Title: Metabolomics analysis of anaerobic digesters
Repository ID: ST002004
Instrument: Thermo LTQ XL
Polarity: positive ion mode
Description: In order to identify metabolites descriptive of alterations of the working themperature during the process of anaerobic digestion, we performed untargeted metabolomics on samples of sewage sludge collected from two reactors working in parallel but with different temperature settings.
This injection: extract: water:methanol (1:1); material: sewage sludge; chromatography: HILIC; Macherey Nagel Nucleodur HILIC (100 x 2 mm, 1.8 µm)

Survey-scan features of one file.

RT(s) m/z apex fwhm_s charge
760 164.098 8.5e3 17 -
760 345.169 2.1e4 6 -
760 150.094 1.5e4 29 -
760 479.276 1.3e4 30 -
760 311.095 1.3e4 11 -
760 158.985 8.6e3 26 -
761 268.103 4.4e4 49 -
761 289.113 1.8e4 20 -
761 193.142 1.2e4 26 -
761 571.220 9.8e3 7 -
762 269.098 1.4e4 12 -
762 286.135 1.3e4 16 -
762 398.002 1.1e4 13 -
762 193.144 9.6e3 16 -
762 258.110 8.0e3 11 -
763 286.095 1.4e4 14 -
763 366.054 9.8e3 17 -
763 288.122 9.5e3 10 -
763 266.157 9.1e3 4 -
765 611.172 8.2e3 8 -
766 164.106 7.6e4 12 -
766 345.170 2.0e4 13 -
767 204.141 2.8e4 102 -
767 124.095 1.2e4 15 -
767 243.288 8.1e3 5 -
768 165.109 2.5e5 7 -
768 326.068 6.8e4 21 -
768 286.108 4.3e4 8 -
768 286.100 2.6e4 23 -
768 286.127 2.4e4 11 -
768 59.061 2.2e4 12 -
768 305.087 1.1e4 12 -
768 219.097 7.9e3 7 -
768 130.159 3.4e5 28 1
768 74.096 1.9e5 38 -
768 88.075 1.6e5 96 -
768 96.921 2.4e4 7 -
768 222.152 2.1e4 34 -
768 463.302 1.5e4 5 -
769 289.113 2.6e4 23 -
769 66.150 1.1e4 37 -
770 286.123 3.5e4 6 -
770 246.206 2.5e4 43 -
770 324.061 1.5e4 17 -
771 571.220 1.1e4 24 -
771 266.157 9.3e3 5 -
771 184.045 8.0e3 11 -
771 267.172 7.9e3 12 -
772 288.203 2.1e4 16 -
773 199.180 1.4e4 60 -
773 270.093 1.1e4 11 -
773 193.144 9.3e3 12 -
774 165.109 2.7e5 6 -
774 104.107 2.6e4 17 -
774 96.922 1.6e4 12 -
774 297.990 1.1e4 24 -
775 268.095 2.5e4 11 -
775 150.094 1.7e4 5 -
775 466.623 1.1e4 12 -
775 311.096 9.5e3 27 -
775 99.091 8.3e3 13 -
776 164.106 5.8e4 7 -
776 114.091 1.4e4 22 -
776 269.101 1.3e4 31 -
776 165.109 3.5e5 4 -
776 164.095 1.3e4 49 -
776 610.178 9.7e3 12 -
776 163.133 8.1e3 21 -
777 364.091 5.3e4 25 1
777 286.099 2.1e4 24 -
778 458.637 1.6e4 20 -
778 158.985 9.7e3 10 -
778 158.986 9.1e3 6 -
779 164.079 1.9e4 5 -
779 286.130 1.9e4 17 -
779 112.895 1.8e4 42 -
779 164.140 1.6e4 12 -
779 286.044 1.1e4 15 -
779 267.172 8.1e3 5 -
780 345.170 1.3e4 20 -
780 346.163 9.6e3 7 -
780 594.204 9.4e3 10 -
780 217.104 8.9e3 27 -
781 268.097 3.5e4 12 -
781 101.071 3.5e4 45 -
782 326.067 5.8e4 13 -
782 241.049 1.1e4 19 -
783 166.106 2.0e5 30 -
783 309.099 5.5e4 15 -
783 286.107 4.6e4 13 -
784 82.026 1.2e4 51 -
784 306.264 1.1e4 26 -
784 83.060 8.8e3 39 -
784 305.087 8.6e3 5 -
785 178.125 6.3e4 63 -
785 286.107 3.4e4 18 -
785 164.094 1.3e4 15 -
785 100.112 8.3e3 8 -
785 77.004 8.1e3 17 -
786 123.091 2.9e5 37 -
786 192.141 1.3e5 139 -
786 150.094 2.1e4 25 -
786 112.895 2.0e4 15 -
786 124.086 1.4e4 29 -
786 525.865 8.9e3 11 -
787 326.067 4.4e4 12 -
787 268.098 3.6e4 4 -
787 286.183 9.1e3 12 -
788 146.093 1.9e4 6 -
789 164.127 1.1e4 19 -
789 324.076 8.6e3 12 -
790 81.988 5.1e4 46 -
790 168.123 8.4e3 15 -
791 164.079 2.3e4 13 -
791 164.140 2.1e4 21 -
791 507.328 1.0e4 17 -
792 74.096 2.1e5 23 -
792 104.107 1.8e4 14 -
792 164.125 1.3e4 17 -
792 123.091 2.8e5 24 -
792 286.123 3.4e4 13 -
792 124.087 1.5e4 20 -
793 112.896 1.6e4 11 -
794 325.073 5.2e4 27 -
794 458.347 9.7e3 14 -
797 122.964 9.1e3 6 -
798 74.096 2.0e5 6 -
798 222.005 4.2e4 34 -
798 200.018 2.2e4 13 -
798 358.012 1.5e4 12 -
799 338.967 4.8e4 36 -
799 262.981 1.7e4 18 -
799 194.654 9.0e3 9 -
800 180.978 1.6e5 36 -
800 164.103 5.0e4 15 -
800 370.295 1.3e4 7 -
800 200.017 1.2e4 11 -
800 164.105 6.1e4 7 -
800 98.975 1.9e4 10 -
800 284.085 9.8e3 28 -
801 183.548 8.9e3 11 -
802 146.093 2.2e4 11 -
802 65.019 1.3e4 21 -
802 168.122 1.1e4 5 -
802 158.983 1.0e4 28 -
802 177.006 9.6e3 5 -
803 237.979 1.8e4 19 -
804 192.052 1.6e4 22 -
804 192.544 1.5e4 17 -
804 507.328 1.1e4 9 -
805 131.117 8.6e4 29 -
805 240.999 5.2e4 125 -
805 286.107 3.4e4 24 -
805 198.950 1.1e4 32 -
805 435.250 1.1e4 20 -
806 98.975 2.9e4 16 -
806 59.059 2.4e4 9 -
806 305.157 1.1e4 6 -
807 166.106 3.1e5 20 -
807 240.015 1.3e4 16 -
807 77.004 1.1e4 42 -
807 197.956 8.1e3 12 -
808 101.071 3.4e4 20 -
808 317.989 1.1e4 24 -
808 324.076 8.1e3 10 -
808 217.049 2.1e4 20 -
808 200.042 1.6e4 11 -
808 202.019 1.3e4 15 -
808 159.999 9.6e3 4 -
809 164.107 1.5e5 10 -
809 384.082 5.8e4 56 -
809 200.019 3.7e4 12 -
809 200.027 3.2e4 28 -
809 356.473 1.3e4 7 -
809 130.058 8.1e3 10 -
811 158.984 1.5e4 18 -
811 311.096 8.5e3 9 -
811 269.101 7.9e3 10 -
812 166.116 1.6e4 26 -
812 256.948 1.2e4 4 -
812 243.287 8.5e3 10 -
813 139.988 1.0e4 10 -
814 118.086 2.2e4 18 -
814 164.125 1.3e4 13 -
814 65.019 1.0e4 12 -
815 609.175 1.2e4 6 -
815 286.130 1.1e4 6 -
816 158.996 3.4e5 33 -
816 74.096 1.8e5 20 -
816 164.079 1.7e4 13 -
817 356.473 1.1e4 8 -
817 114.893 8.1e3 5 -
817 458.347 7.9e3 11 -
818 80.993 1.1e4 8 -
818 213.934 9.0e3 10 -
818 194.653 8.4e3 24 -
819 90.525 1.1e4 6 -
819 201.020 1.1e4 14 -
819 479.277 1.1e4 9 -
820 242.087 3.1e4 82 -
821 164.117 4.9e4 10 -
821 146.093 3.0e4 17 -
821 104.107 1.4e4 18 -
821 256.952 1.1e4 13 -
822 88.075 1.9e5 58 -
822 164.104 6.2e4 23 -
822 164.079 2.5e4 6 -
822 305.087 2.0e4 8 -
822 157.974 1.5e4 22 -
822 193.142 1.3e4 5 -
823 164.129 1.2e4 17 -
824 355.991 1.1e4 25 -
824 82.026 9.8e3 12 -
824 294.929 2.7e4 7 -
824 268.098 2.5e4 9 -
824 260.197 2.4e4 11 -
824 309.098 1.9e4 27 -
824 199.180 1.2e4 13 -
825 123.091 3.1e5 20 -
825 120.966 5.4e4 41 -
825 164.080 2.5e4 20 -
825 104.992 1.7e4 12 -
825 269.098 9.9e3 9 -
825 143.994 9.7e3 12 -
825 274.187 8.9e3 8 -
825 159.999 8.9e3 6 -
825 83.060 8.0e3 6 -
826 199.001 5.7e4 63 -
826 98.975 2.1e4 10 -
826 523.302 9.4e3 8 -
828 164.121 2.1e4 17 -
828 158.984 1.5e4 29 -
828 139.986 8.3e3 6 -
830 164.106 1.0e5 5 -
830 289.113 1.3e4 17 -
831 286.107 2.7e4 5 -
831 268.103 2.4e4 6 -
831 200.013 1.1e4 11 -
831 197.955 9.8e3 7 -
832 325.073 4.1e4 14 -
832 200.027 3.6e4 12 -
832 200.019 3.1e4 6 -
832 256.940 1.4e4 4 -
832 307.488 1.3e4 8 -
832 64.016 9.4e3 4 -
832 96.921 8.8e3 18 -
832 105.042 2.7e4 5 -
832 218.996 2.2e4 10 -
832 358.012 1.1e4 26 -
832 66.150 1.0e4 81 -
832 435.250 1.0e4 16 -
833 164.106 7.1e4 8 -
833 317.988 1.3e4 18 -
833 139.991 1.2e4 20 -
833 163.133 1.0e4 26 -
835 171.149 5.9e4 109 -
835 325.072 3.8e4 7 -
835 175.001 1.6e4 44 -
835 124.095 1.6e4 37 -
835 159.999 1.1e4 20 -
836 151.096 1.9e4 8 -
837 98.975 2.6e4 14 -
837 419.277 2.0e4 10 -
837 200.031 9.6e3 5 -
837 194.651 9.4e3 78 -
837 59.062 7.8e3 4 -
838 200.996 2.3e4 36 -
838 200.042 1.5e4 25 -
838 391.284 1.4e4 87 -
838 324.061 1.4e4 26 -
838 112.895 1.4e4 53 -
838 370.295 1.1e4 16 -
839 287.117 1.9e5 35 1
839 474.975 1.2e4 62 -
839 222.152 1.2e4 7 -
840 164.129 1.3e4 21 -
840 164.091 9.8e3 6 -
840 239.106 1.7e4 20 -
840 357.989 1.0e4 13 -
840 96.921 9.6e3 4 -
841 166.106 3.0e5 42 -
841 168.122 1.2e4 20 -
841 100.112 1.2e4 12 -
841 213.934 1.2e4 10 -
841 255.940 1.1e4 17 -
842 146.093 2.1e4 13 -
842 237.944 1.4e4 23 -
842 109.075 8.5e3 12 -
843 268.098 2.8e4 12 -
844 158.996 3.0e5 21 -
844 158.012 1.6e5 57 -
844 164.107 1.2e5 8 -
844 414.953 2.9e4 33 -
844 286.107 2.7e4 19 -
844 146.099 2.1e4 13 -
844 104.992 1.9e4 9 -
844 256.952 1.3e4 14 -
844 297.966 1.2e4 47 -
844 163.133 9.5e3 10 -
844 243.288 7.9e3 6 -
845 164.118 4.5e4 12 -
846 88.075 1.6e5 20 -
846 414.321 9.5e3 23 -
847 325.073 3.6e4 27 -
847 99.091 1.0e4 11 -
848 150.094 2.2e4 6 -
848 305.087 2.0e4 20 -
848 118.086 1.7e4 8 -
848 176.139 1.6e4 24 -
848 79.990 1.2e4 7 -
848 307.488 1.1e4 15 -
849 286.120 2.7e4 20 -
849 201.020 1.1e4 10 -
849 196.918 1.0e4 7 -
850 164.107 1.0e5 8 -
850 262.042 1.7e4 14 -
850 220.021 1.4e4 10 -
851 59.059 2.0e4 12 -
851 185.021 8.7e3 18 -
852 199.180 1.3e4 31 -
852 102.034 1.2e4 7 -
853 96.922 8.9e3 9 -
854 77.004 8.4e3 7 -
855 166.107 2.7e5 58 -
856 184.045 3.3e5 3 -
856 124.024 2.0e4 5 -
856 158.985 1.9e4 42 -
856 164.123 1.2e4 8 -
857 166.116 1.1e4 7 -
857 256.946 8.5e3 10 -
857 458.348 8.0e3 8 -
857 164.119 2.1e4 5 -
857 165.000 1.5e4 13 -
857 191.022 9.4e3 14 -
858 183.061 2.5e5 12 1
858 142.034 3.9e4 12 -
858 300.024 3.0e4 9 -
858 200.018 2.8e4 28 -
858 286.107 2.0e4 12 -
858 240.986 1.9e4 18 -
858 338.963 1.7e4 16 -
858 458.996 1.1e4 15 -
858 195.122 8.0e3 6 -
859 165.050 2.3e5 13 1
859 282.013 9.0e4 18 1
859 301.008 6.5e4 21 -
859 175.119 3.3e4 17 -
859 124.024 3.1e4 12 -
859 139.989 1.0e4 32 -
859 193.143 9.9e3 39 -
859 98.964 8.0e3 19 -
860 101.071 4.7e4 21 -
860 166.051 2.4e4 9 -
860 225.072 2.1e4 9 -
860 203.040 2.0e4 17 -
861 202.056 9.3e4 13 -
861 184.062 2.0e4 18 -
861 167.110 1.4e4 36 -
861 244.067 9.2e3 11 -
862 287.117 1.5e5 21 -
862 201.072 4.7e4 18 -
862 185.048 2.8e4 10 -
862 303.006 1.3e4 20 -
862 307.062 9.5e3 12 -
862 99.091 9.2e3 8 -
863 326.067 3.1e4 17 -
863 266.036 2.3e4 8 -
863 322.990 1.8e4 12 -
863 158.986 1.7e4 8 -
863 284.011 1.5e4 20 -
863 269.100 1.5e4 17 -
863 256.948 1.3e4 25 -
863 357.989 1.2e4 6 -
863 180.974 1.1e4 16 -
863 139.988 9.7e3 7 -
863 243.287 9.0e3 9 -
863 142.025 8.2e3 11 -
864 186.043 5.1e4 13 -
864 203.057 1.1e4 13 -
864 368.104 1.1e4 12 -
864 98.000 7.9e3 11 -
864 164.107 1.3e5 15 -
864 204.053 1.5e4 13 -
866 325.073 3.0e4 7 -
866 105.042 1.6e4 34 -
866 200.031 1.1e4 7 -
867 237.945 1.2e4 15 -
868 146.094 1.9e4 19 -
868 240.973 1.1e4 13 -
868 222.151 8.3e3 6 -
869 98.975 3.6e4 6 -
869 146.093 2.3e4 6 -
869 479.276 1.5e4 52 -
869 239.106 1.4e4 34 -
869 199.180 1.3e4 20 -
869 164.126 1.2e4 15 -
869 289.113 1.2e4 11 -
869 100.112 8.1e3 10 -
870 88.075 1.8e5 7 -
871 326.068 2.4e4 16 -
